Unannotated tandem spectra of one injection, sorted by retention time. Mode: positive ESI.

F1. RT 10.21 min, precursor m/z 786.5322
strong (>30%): 124.0898
medium (5-30%): 123.0950 125.0880 439.1977 495.2617 551.3304 552.3291 607.3859 608.3901 663.4512

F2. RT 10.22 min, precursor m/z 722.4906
strong (>30%): 495.2646 551.3279 607.3899 685.4363
medium (5-30%): 439.2014 496.2673 552.3305 608.3947 663.4515 664.4545

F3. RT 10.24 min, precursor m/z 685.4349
strong (>30%): 685.4347

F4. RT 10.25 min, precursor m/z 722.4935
strong (>30%): 495.2639 685.4354
medium (5-30%): 439.1996 496.2676 551.3282 552.3303 607.3903 608.3968 663.4554 686.4396

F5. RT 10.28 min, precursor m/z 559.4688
strong (>30%): 559.4699
weak (<5%): 214.1818 219.1762 265.1865 306.2793 395.3660 491.2353

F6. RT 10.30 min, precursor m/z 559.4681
strong (>30%): 559.4688
weak (<5%): 122.0537 137.0941 219.1801 264.2963 284.3033 391.2805 452.4020 557.4614

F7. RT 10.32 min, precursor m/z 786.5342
strong (>30%): 124.0911
medium (5-30%): 123.0959 125.0851 184.0746 495.2628 496.2637 551.3279 607.3842 608.3932 663.4457

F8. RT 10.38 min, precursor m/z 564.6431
strong (>30%): 564.6420
weak (<5%): 282.2805 284.3313 285.3379 312.3603 328.3555 340.3845 548.5833 561.5237 562.6305

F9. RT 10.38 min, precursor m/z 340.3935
strong (>30%): 340.3916
medium (5-30%): 136.9711 254.2887 272.2972
weak (<5%): 189.1117 201.1279 209.0890 224.2437 256.2655 296.1631

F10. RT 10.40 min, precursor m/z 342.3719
strong (>30%): 254.2855 340.3928
medium (5-30%): 128.1489 255.2881 272.2979 273.2949 282.3163
weak (<5%): 170.1862 280.2268 300.3269

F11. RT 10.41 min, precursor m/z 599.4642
strong (>30%): 599.4656
medium (5-30%): 124.0896 180.1143 279.1472 282.3128 314.2764 347.1831 558.0579 596.6340
weak (<5%): 284.2957

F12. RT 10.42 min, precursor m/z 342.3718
strong (>30%): 254.2848 272.2930 340.3915
medium (5-30%): 216.2354 226.2607 255.2854 256.3033 273.3055 282.3135 342.3706

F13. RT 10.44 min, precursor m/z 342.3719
strong (>30%): 254.2840 272.2930 340.3909
medium (5-30%): 184.2107 255.2866 256.3050 273.3006 282.3160 310.3445 342.3743

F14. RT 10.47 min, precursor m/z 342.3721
strong (>30%): 254.2842 272.2948 340.3922
medium (5-30%): 241.2769 255.2884 256.2947 273.3036 282.3166 283.3200 310.3475

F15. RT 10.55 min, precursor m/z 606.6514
strong (>30%): 606.6516
medium (5-30%): 267.2664 296.3330 323.3245 352.3924 356.3817 604.6763
weak (<5%): 268.2693 590.6586 591.6595

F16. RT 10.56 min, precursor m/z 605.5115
strong (>30%): 605.5106
weak (<5%): 267.2624 296.3359 323.3300 352.3895 353.3988 435.3007 437.3141 438.3260 589.6163

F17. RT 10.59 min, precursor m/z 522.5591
strong (>30%): 522.5611
medium (5-30%): 146.8094 227.0558 268.3000 270.3198 296.3313 298.2980 328.3521 352.3500 353.3567

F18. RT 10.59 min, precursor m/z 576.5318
strong (>30%): 123.1241 270.3148 283.2612 284.2695 298.3183 324.3647 338.3875 411.3116
medium (5-30%): 239.2495 296.3332

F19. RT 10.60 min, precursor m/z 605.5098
strong (>30%): 605.5110
weak (<5%): 267.2645 282.3111 296.3270 300.3260 323.3299 326.3789 352.3856 354.3862 437.3141

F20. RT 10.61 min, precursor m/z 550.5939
strong (>30%): 550.5929
medium (5-30%): 267.2680 268.2646 270.3124 296.3328 297.3351 300.3266 356.3849 357.3953 534.5955

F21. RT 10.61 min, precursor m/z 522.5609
strong (>30%): 268.2971 270.2824 272.2939 296.3293 298.3112 300.3239 356.3888 370.3634 506.5617 520.5884

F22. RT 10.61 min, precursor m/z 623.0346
strong (>30%): 300.3260 477.9862 540.0034 620.7036 623.0318
medium (5-30%): 393.9740 455.9898 457.9798 476.0003 558.0141

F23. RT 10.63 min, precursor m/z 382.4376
strong (>30%): 382.4386
medium (5-30%): 338.3734 380.4162
weak (<5%): 319.2310 326.3972

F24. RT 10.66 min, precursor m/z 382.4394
strong (>30%): 380.4225 382.4362
medium (5-30%): 98.1062 338.3825
weak (<5%): 341.2041 380.2142

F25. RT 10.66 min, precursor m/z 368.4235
strong (>30%): 368.4221
medium (5-30%): 196.2064 201.2098 252.2717 280.2664 280.2943 283.3096 324.3199 352.3653

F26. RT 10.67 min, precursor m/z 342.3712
strong (>30%): 272.2898 340.3922
medium (5-30%): 129.1564 184.2073 226.2545 254.2834 273.2994 296.3262 310.3529 311.3660

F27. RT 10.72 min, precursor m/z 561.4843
strong (>30%): 561.4861
weak (<5%): 219.1745 256.3040 283.2640 284.2935 284.3269 298.3132 312.3597 559.4264 559.5147

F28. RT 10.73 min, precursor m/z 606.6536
strong (>30%): 606.6547
medium (5-30%): 296.3407 352.3855 356.3872 604.6304
weak (<5%): 128.1498 298.3068 590.6616 591.6527 604.6729

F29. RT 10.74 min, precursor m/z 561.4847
strong (>30%): 561.4840
weak (<5%): 284.2734 284.2985 284.3339 285.2975 312.3600 559.5140

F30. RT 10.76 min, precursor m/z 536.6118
strong (>30%): 536.6105
weak (<5%): 282.2781 284.3312 285.3342 534.5951

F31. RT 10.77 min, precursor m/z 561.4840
strong (>30%): 561.4849
weak (<5%): 284.3286 340.3863 559.5059

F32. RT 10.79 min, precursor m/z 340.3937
strong (>30%): 340.3918
weak (<5%): 233.1112 310.3342

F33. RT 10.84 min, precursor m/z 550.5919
strong (>30%): 550.5941
medium (5-30%): 267.2618 272.2908 284.3291 296.3299 297.3377 356.3849 534.5961
weak (<5%): 239.2416 300.3297

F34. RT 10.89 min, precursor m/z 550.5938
strong (>30%): 550.5921
medium (5-30%): 267.2718 296.3274 356.3833 548.6066
weak (<5%): 272.2953 282.2769 297.3264 300.3256 534.5851

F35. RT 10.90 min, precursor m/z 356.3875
strong (>30%): 300.3246 354.4082
medium (5-30%): 282.3160 301.3268
weak (<5%): 268.3014 310.3462

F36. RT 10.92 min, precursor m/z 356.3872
strong (>30%): 300.3251 354.4079
medium (5-30%): 282.3128 301.3283
weak (<5%): 310.3475

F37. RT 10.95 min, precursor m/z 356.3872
strong (>30%): 300.3260 354.4085
medium (5-30%): 282.3145 301.3304
weak (<5%): 302.3349 310.3424

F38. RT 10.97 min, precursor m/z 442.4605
strong (>30%): 338.3765 340.3933 356.3890
medium (5-30%): 282.3107 300.3239 339.3791 341.4004 357.3896 424.4426 425.4464

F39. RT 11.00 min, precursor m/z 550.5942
strong (>30%): 296.3300 550.5973
medium (5-30%): 267.2685 284.3226 300.3255 534.5912
weak (<5%): 272.2951 282.3189 298.3016 356.3910

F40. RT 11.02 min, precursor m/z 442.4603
strong (>30%): 338.3746 340.3923 341.3970 356.3868
medium (5-30%): 141.1516 300.3186 339.3712 357.3958 424.4526 440.4711

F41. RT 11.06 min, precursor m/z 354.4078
strong (>30%): 354.4080
medium (5-30%): 300.3228
weak (<5%): 198.2196 268.2994 282.3107 286.3096 300.2787 301.3354 310.3489 352.3733

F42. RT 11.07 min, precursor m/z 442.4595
strong (>30%): 338.3753 339.3748 340.3915 356.3862
medium (5-30%): 282.3113 341.3916 357.3942 424.4449 440.4295 442.4601

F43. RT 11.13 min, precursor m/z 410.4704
strong (>30%): 410.4698
medium (5-30%): 179.1157 268.1249 300.3198 324.3587 338.3746 356.3851 394.4402 395.4464 408.4597

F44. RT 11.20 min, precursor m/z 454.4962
strong (>30%): 300.3268 452.5181
medium (5-30%): 254.2829 268.2993 282.3141 284.3328 298.3027 338.3752 352.4006 398.4031

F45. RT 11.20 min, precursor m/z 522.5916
strong (>30%): 522.5907
medium (5-30%): 212.2361 240.2620 268.2971 296.3259 328.3607 356.3864 506.5786 520.5507 520.5781

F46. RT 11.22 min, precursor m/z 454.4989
strong (>30%): 452.5199
medium (5-30%): 282.3206 284.3380 285.3388 300.3264 301.3308
weak (<5%): 312.3574 328.3572 366.4116 406.4371

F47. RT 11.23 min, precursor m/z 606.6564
strong (>30%): 606.6534
medium (5-30%): 267.2728 296.3339 298.3080 340.4032 352.3542 356.3844
weak (<5%): 324.3329 352.3979 604.6450

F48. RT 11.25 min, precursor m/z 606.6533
strong (>30%): 606.6550
medium (5-30%): 296.3004 296.3316 323.3314 352.3984 604.6399
weak (<5%): 292.3038 328.3549 334.3618 590.6671

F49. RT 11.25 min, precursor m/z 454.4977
strong (>30%): 452.5172
medium (5-30%): 282.3151 284.3279 300.3296 338.3782 356.3821
weak (<5%): 157.0210 198.2086 339.3736 342.3734

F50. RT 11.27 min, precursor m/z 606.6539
strong (>30%): 606.6543
medium (5-30%): 296.3352 323.3246 356.3891
weak (<5%): 267.2692 284.2935 310.3454 326.3754 352.3898 590.6329

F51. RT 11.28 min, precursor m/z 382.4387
strong (>30%): 382.4390
medium (5-30%): 340.1676 380.4278
weak (<5%): 174.0361 174.9972 340.3881 352.3941

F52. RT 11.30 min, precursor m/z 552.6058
strong (>30%): 296.3301 550.5923 552.6046
medium (5-30%): 267.2662 268.2703 272.2964 300.3285 338.3768 356.3864 357.3876

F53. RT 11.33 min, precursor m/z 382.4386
strong (>30%): 380.4209 382.4377
medium (5-30%): 284.3536
weak (<5%): 115.0769 128.1533 223.0987 294.3240

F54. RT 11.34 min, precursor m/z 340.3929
strong (>30%): 340.3906
medium (5-30%): 107.0910 338.3393

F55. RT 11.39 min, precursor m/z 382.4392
strong (>30%): 382.4359
medium (5-30%): 95.0969 237.0906 237.1155 257.0464 301.3337 326.3169 380.4228

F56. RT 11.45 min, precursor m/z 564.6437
strong (>30%): 282.2796 310.3100 564.6415
medium (5-30%): 281.2941 283.2832 299.3052 309.3238 311.3139 327.3376
weak (<5%): 284.3299

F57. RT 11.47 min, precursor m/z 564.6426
strong (>30%): 564.6433
medium (5-30%): 282.2786 283.2814 310.3102 311.3113
weak (<5%): 281.2961 299.3031 309.3270 327.3342 328.3411

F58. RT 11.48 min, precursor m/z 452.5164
strong (>30%): 452.5161
medium (5-30%): 282.3127 284.3329 300.3453 338.3740
weak (<5%): 144.1792 211.0933 352.3905 353.3919 386.2882

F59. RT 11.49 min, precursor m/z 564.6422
strong (>30%): 564.6430
medium (5-30%): 282.2790 310.3098
weak (<5%): 281.2988 283.2801 299.3036 309.3262 311.3118 327.3403 328.3549

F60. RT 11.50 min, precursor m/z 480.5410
strong (>30%): 480.5448
medium (5-30%): 328.3615 356.3852
weak (<5%): 228.2379 228.2702 256.2589 282.3196 312.3685 323.3330 338.3766

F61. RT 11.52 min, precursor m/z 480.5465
strong (>30%): 480.5467
medium (5-30%): 328.3573
weak (<5%): 102.0956 228.2706 256.3084 282.3221 284.3257 312.3615 338.3793 356.3828

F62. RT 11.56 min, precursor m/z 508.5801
strong (>30%): 508.5797
medium (5-30%): 356.3871
weak (<5%): 242.2878 256.2981 257.3029 284.3292 338.3817 357.3909 506.5516

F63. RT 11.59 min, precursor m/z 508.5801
strong (>30%): 508.5813
medium (5-30%): 356.3890
weak (<5%): 256.3022 284.3316 338.3723 357.3919 506.5716

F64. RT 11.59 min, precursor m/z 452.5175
strong (>30%): 452.5166
medium (5-30%): 200.2351 282.3221 284.3338 300.3240 328.3478
weak (<5%): 96.0969 366.4022 375.3636 450.5012

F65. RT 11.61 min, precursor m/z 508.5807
strong (>30%): 508.5797
medium (5-30%): 356.3887
weak (<5%): 256.2992 257.3071 284.3278 338.3762 357.3903 506.5435 506.5811

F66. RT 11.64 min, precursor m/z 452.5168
strong (>30%): 452.5167
medium (5-30%): 284.3285 300.3256 338.3763 353.4006
weak (<5%): 142.1688 254.2886 328.3602 329.3573 366.4176

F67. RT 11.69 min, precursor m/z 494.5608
strong (>30%): 494.5670
medium (5-30%): 239.2336 284.2956 285.3280 296.2986 300.3325 340.3936 354.3726 492.4690 492.5544

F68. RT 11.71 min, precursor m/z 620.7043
strong (>30%): 300.3264 540.0056 620.7066
medium (5-30%): 282.2805 411.9841 413.9867 415.9748 475.9936 477.9840 618.6933

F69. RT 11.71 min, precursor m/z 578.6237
strong (>30%): 578.6232
medium (5-30%): 239.2409 282.3152 296.3322 300.3217 326.3720 426.4577 562.5793 562.6297 576.6358

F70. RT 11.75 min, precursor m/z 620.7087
strong (>30%): 540.0015 620.7056
medium (5-30%): 287.9402 300.3238 331.9588 393.9864 455.9758 457.9746 477.9932 558.0116

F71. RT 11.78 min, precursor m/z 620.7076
strong (>30%): 300.3255 540.0108 620.7063
medium (5-30%): 301.3321 393.9613 413.9728 415.9723 477.9869 541.0174 558.0134

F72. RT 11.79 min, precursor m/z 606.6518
strong (>30%): 606.6533
medium (5-30%): 267.2654 282.3113 295.3066 296.3288 326.3753 352.3951 353.3936 356.3834 604.6488

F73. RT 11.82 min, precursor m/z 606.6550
strong (>30%): 606.6541
medium (5-30%): 267.2677 296.3334 323.3323 338.3789 352.3999 353.3994 590.6643 604.6700
weak (<5%): 604.6348

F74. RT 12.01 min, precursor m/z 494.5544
strong (>30%): 109.1074 139.0551 185.2178 239.2370 240.2687 242.2816 284.3413 285.8167 342.3351 352.3944

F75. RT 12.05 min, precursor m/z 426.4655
strong (>30%): 272.2935 338.3752 356.3862 424.4861
medium (5-30%): 254.2788 273.2975 300.3277 339.3816 340.3917 356.3474

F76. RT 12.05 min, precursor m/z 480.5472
strong (>30%): 480.5485
medium (5-30%): 328.3559 356.3935
weak (<5%): 256.2966 272.2892 282.3184 284.3302 310.3517 354.3762 478.5329

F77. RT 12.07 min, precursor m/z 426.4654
strong (>30%): 272.2956 338.3768 356.3881 424.4854
medium (5-30%): 273.2958 300.3235 339.3845 340.3925 357.3932 426.4665

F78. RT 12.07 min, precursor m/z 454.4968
strong (>30%): 300.3250
medium (5-30%): 282.3141 301.3288 452.5168
weak (<5%): 284.3351 302.3332

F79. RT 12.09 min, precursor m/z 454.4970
strong (>30%): 300.3249
medium (5-30%): 282.3169 301.3278 452.5184

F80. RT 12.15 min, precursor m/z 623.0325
strong (>30%): 477.9908 540.0071 558.0157 620.7047 623.0314
medium (5-30%): 393.9688 413.9760 415.9691 455.9893 475.9972

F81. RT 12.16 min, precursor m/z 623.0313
strong (>30%): 393.9717 477.9883 540.0067 558.0175 623.0310
medium (5-30%): 413.9757 455.9852 475.9914 541.0098 620.7050

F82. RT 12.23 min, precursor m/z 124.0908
strong (>30%): 124.0908
medium (5-30%): 107.0654
weak (<5%): 95.0769 105.0641 106.0620 110.0563 110.0911 122.1008

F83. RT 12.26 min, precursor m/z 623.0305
strong (>30%): 477.9876 540.0065 623.0316
medium (5-30%): 331.9492 393.9692 413.9778 455.9856 475.9922 541.0111 558.0196

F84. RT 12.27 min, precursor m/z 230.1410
strong (>30%): 124.0914 148.0903 149.0816 230.1409
medium (5-30%): 107.0637 172.0902 189.1168 190.1167 213.1111
weak (<5%): 125.0962

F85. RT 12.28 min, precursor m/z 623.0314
strong (>30%): 477.9878 540.0036 558.0144 623.0312
medium (5-30%): 331.9556 393.9725 413.9725 415.9698 455.9843 475.9919

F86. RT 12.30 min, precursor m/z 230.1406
strong (>30%): 124.0912 148.0901 230.1419
medium (5-30%): 107.0657 125.0935 149.0853 189.1159 190.1147
weak (<5%): 172.0906 173.0956

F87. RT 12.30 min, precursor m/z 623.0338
strong (>30%): 477.9897 540.0067 623.0309
medium (5-30%): 393.9683 413.9766 415.9725 455.9883 475.9950 541.0075 558.0161

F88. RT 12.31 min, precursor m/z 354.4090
strong (>30%): 354.4102
medium (5-30%): 148.0900 230.1384 231.1345
weak (<5%): 102.0949 124.0882 124.1169 172.0663 189.1126 213.1119

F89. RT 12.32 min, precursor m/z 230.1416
strong (>30%): 230.1408
medium (5-30%): 107.0666 124.0908 148.0895 149.0837 189.1156
weak (<5%): 131.0613 172.0886 173.0912 174.0800

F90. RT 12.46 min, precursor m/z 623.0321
strong (>30%): 477.9881 540.0054 558.0158 623.0318
medium (5-30%): 393.9695 413.9759 415.9717 455.9861 475.9919 541.0088

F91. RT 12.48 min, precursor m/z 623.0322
strong (>30%): 477.9886 540.0057 558.0158 623.0325
medium (5-30%): 393.9690 413.9767 415.9711 455.9873 475.9931 541.0091

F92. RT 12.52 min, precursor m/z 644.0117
strong (>30%): 644.0074
medium (5-30%): 226.9185 250.9053 266.9129 309.1519 338.8271 452.6748 473.0062 602.0312 623.0309

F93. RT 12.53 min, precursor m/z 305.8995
strong (>30%): 226.8953
medium (5-30%): 190.8788 198.8987 207.9004 208.8860 219.8817 221.9114 227.8920 254.8819 282.8847

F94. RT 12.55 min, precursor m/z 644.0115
strong (>30%): 644.0103
medium (5-30%): 133.0645 205.9077 248.8974 270.0052 354.8855 541.2556 602.0244 622.0331 623.0170

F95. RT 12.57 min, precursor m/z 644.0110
strong (>30%): 644.0073
medium (5-30%): 163.0063 192.9187 258.9200 338.8326 505.7087 524.6935 582.0031 602.0228 617.7059

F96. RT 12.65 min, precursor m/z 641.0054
strong (>30%): 602.0226 622.0300
medium (5-30%): 224.9458 229.0408 456.9832 464.9763 510.7983 518.7769 603.0192 641.0013

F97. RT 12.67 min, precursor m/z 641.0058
strong (>30%): 602.0222
medium (5-30%): 250.9401 266.9113 467.2578 500.3701 540.0052 553.6931 603.0218 604.0382 622.0282

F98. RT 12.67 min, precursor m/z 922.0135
strong (>30%): 922.0126
medium (5-30%): 160.9729 267.9136 428.7182 602.0315 622.0256 652.3097 697.0108 851.9551 902.9824

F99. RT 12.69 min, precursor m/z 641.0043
strong (>30%): 602.0217
medium (5-30%): 250.9479 501.1353 520.4644 540.0159 559.7202 582.0242 603.0241 622.0261 641.0107

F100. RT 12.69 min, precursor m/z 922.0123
strong (>30%): 922.0096
medium (5-30%): 252.9366 325.8382 540.0262 622.0316 705.9874 706.9786 734.0787 751.8356 886.8124

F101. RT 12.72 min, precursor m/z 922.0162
strong (>30%): 622.0313 922.0090
medium (5-30%): 713.0154 790.0146
weak (<5%): 250.9431 258.0143 355.0783 569.0405 713.9509 918.4493

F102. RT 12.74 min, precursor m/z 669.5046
strong (>30%): 602.0158 622.0247
medium (5-30%): 293.1357 443.1590 477.9954 486.9355 540.0174 541.0151 623.0262 640.9998

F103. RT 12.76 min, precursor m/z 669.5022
strong (>30%): 622.0281
medium (5-30%): 540.0062 602.0215 623.0276
weak (<5%): 290.9195 511.7429 612.3276 624.0375 649.0212 649.4785

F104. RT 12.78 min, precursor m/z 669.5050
strong (>30%): 602.0165 622.0337
medium (5-30%): 250.9428 460.9821 540.0113 573.2897 582.0167 593.3610 623.0388 641.0179

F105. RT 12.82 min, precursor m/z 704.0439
strong (>30%): 602.0257 644.0104
medium (5-30%): 234.0708 250.9215 458.1317 582.0187 603.0220 619.9551 622.0288 645.0179

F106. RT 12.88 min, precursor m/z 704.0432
strong (>30%): 644.0093
medium (5-30%): 175.0367 534.7165 540.0051 541.0012 582.3102 602.0175 622.0254 645.0112 684.9899

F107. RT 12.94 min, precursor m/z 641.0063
strong (>30%): 602.0260
medium (5-30%): 455.9868 540.0115 582.0145 603.0248 604.0264
weak (<5%): 341.2732 471.9927 547.6147 621.0322

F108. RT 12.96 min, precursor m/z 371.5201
strong (>30%): 194.9115 198.9154 262.9895 270.0086 270.9706 290.9843 317.0039 333.1586 333.9428 351.9635

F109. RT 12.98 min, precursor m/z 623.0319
strong (>30%): 477.9882 540.0048 558.0156 623.0326
medium (5-30%): 331.9538 393.9700 413.9761 415.9719 455.9866 475.9926

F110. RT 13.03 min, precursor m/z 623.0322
strong (>30%): 477.9874 540.0042 558.0152 623.0303
medium (5-30%): 331.9521 393.9685 413.9744 415.9706 455.9848 475.9915

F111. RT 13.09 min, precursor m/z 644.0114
strong (>30%): 602.0194 644.0065
medium (5-30%): 248.0995 455.9924 518.0045 562.0253 582.0463 603.0220 604.0356 637.9980

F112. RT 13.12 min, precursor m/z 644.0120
strong (>30%): 602.0234 644.0162
medium (5-30%): 168.0038 373.9596 455.9753 517.9638 540.0059 563.0279 582.0121 604.0573

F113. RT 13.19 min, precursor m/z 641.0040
strong (>30%): 602.0241
medium (5-30%): 259.1044 291.9303 377.1493 518.0099 582.0182 603.0223 637.9655
weak (<5%): 287.8929 604.0209

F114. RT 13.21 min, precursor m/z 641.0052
strong (>30%): 602.0283
medium (5-30%): 540.0085 582.0230 603.0241 622.0431 640.9976
weak (<5%): 157.0998 332.9333 518.0112 519.9918

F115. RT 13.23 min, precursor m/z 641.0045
strong (>30%): 602.0221
medium (5-30%): 436.9236 538.0146 540.0069 582.0143 601.9632 602.8836 603.0360 637.9770 641.0071

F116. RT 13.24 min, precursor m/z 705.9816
strong (>30%): 602.0156 644.0095 705.9884
medium (5-30%): 129.0222 377.2081 582.0266 603.0231 622.0100 645.0123 646.0206

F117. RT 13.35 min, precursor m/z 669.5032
strong (>30%): 622.0277
medium (5-30%): 139.0295 331.9557 415.9885 540.0115 602.0222 603.0189 623.0249 624.0412 643.5442

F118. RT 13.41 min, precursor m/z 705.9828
strong (>30%): 644.0123 705.9832
medium (5-30%): 288.9886 455.9763 498.0311 601.9635 602.0298 622.0284 645.0102 685.9767

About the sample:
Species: Trachymyrmex septentrionalis fungus garden with Trichoderma
Mass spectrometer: impact
Study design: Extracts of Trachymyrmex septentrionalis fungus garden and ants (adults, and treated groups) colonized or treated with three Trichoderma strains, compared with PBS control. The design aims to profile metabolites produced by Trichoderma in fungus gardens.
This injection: material: fungus garden; extract: dichloromethane-methanol 2:1; treatment: Trichoderma sp. JKS1884
Title: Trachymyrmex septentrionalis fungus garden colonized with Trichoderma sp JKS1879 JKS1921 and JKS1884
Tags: Fungus garden, Trichoderma
